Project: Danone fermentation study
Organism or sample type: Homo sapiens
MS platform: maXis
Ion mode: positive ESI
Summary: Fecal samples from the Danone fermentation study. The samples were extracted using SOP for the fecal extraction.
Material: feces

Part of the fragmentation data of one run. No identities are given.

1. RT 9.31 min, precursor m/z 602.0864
m/z intensité
81.0313 92
117.0905 91
186.1256 68
215.1455 90
228.8209 71
247.8301 100
248.1631 54
273.1857 85
389.2535 94
409.2670 50
438.2875 58
447.2927 98
467.3113 73
505.3316 75

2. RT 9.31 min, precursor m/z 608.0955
m/z intensité
81.0312 58
99.0809 33
117.0916 100
175.1334 35
186.1253 69
244.1688 66
247.8298 46
267.1797 56
305.8742 35
313.2005 39
389.2564 79
409.2648 57
447.2980 51
505.3330 62

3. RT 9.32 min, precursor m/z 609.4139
m/z intensité
81.0312 5
117.0897 4
175.1328 3
186.1238 4
215.1454 3
244.1626 3
247.8326 3
267.1769 4
273.1867 3
305.8764 4
447.2953 3
467.3159 3
505.3367 3
609.4156 100

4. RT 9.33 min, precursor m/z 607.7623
m/z intensité
81.0308 76
117.0910 100
186.1245 56
215.1455 73
244.1676 73
247.8280 59
267.1787 73
371.2409 50
389.2563 59
409.2675 53
447.2908 49
467.3070 55
505.3365 55
563.3723 84

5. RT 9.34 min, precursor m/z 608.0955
m/z intensité
99.0811 85
115.0748 63
117.0905 67
157.1020 61
186.1241 83
244.1653 70
247.8304 69
267.1748 92
389.2490 97
409.2675 66
438.2894 66
447.2927 100
505.3375 72
563.3773 65

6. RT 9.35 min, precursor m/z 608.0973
m/z intensité
81.0326 57
117.0912 94
175.1306 63
186.1238 53
244.1623 42
247.8327 75
313.1985 64
351.2252 55
389.2498 50
409.2649 60
438.7903 41
447.2934 100
505.3353 56
563.3842 67

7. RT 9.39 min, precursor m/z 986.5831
m/z intensité
337.1022 2
901.6267 3
902.1219 4
902.6257 86
903.1273 100
903.6279 54
904.1326 22
904.6368 5
905.1373 4

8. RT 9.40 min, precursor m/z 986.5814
m/z intensité
337.1065 5
901.6094 3
902.1139 2
902.1364 2
902.5215 4
902.6246 96
903.0238 2
903.1277 100
903.6273 54
904.1306 24
904.6370 5

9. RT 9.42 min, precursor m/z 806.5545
m/z intensité
87.0408 16
157.1218 13
175.1338 12
215.0598 7
273.1843 9
337.0923 11
484.6760 7
802.6163 20
803.1063 7
803.5140 8
803.6077 21
804.0805 24
804.5898 17
806.5547 100

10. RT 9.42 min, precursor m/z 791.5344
m/z intensité
81.0322 8
99.0813 11
117.0894 19
157.1236 10
177.1184 13
206.1423 9
264.1813 10
292.3144 7
337.1062 10
787.5507 16
789.0660 27
789.5525 43
789.6226 8
791.5311 100

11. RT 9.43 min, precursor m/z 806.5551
m/z intensité
99.0798 6
101.0924 5
115.0789 6
117.0929 5
137.1020 5
157.1220 7
261.1206 6
503.3200 4
802.6059 9
802.8767 6
803.5463 5
804.0862 16
804.5959 22
806.5576 100

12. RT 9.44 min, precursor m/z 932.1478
m/z intensité
115.0764 6
302.2065 4
505.3390 4
679.4639 6
737.5018 5
795.5397 5
880.2748 4
928.6131 4
928.6626 4
929.1618 14
929.6699 17
930.1617 16
930.6288 25
932.1467 100
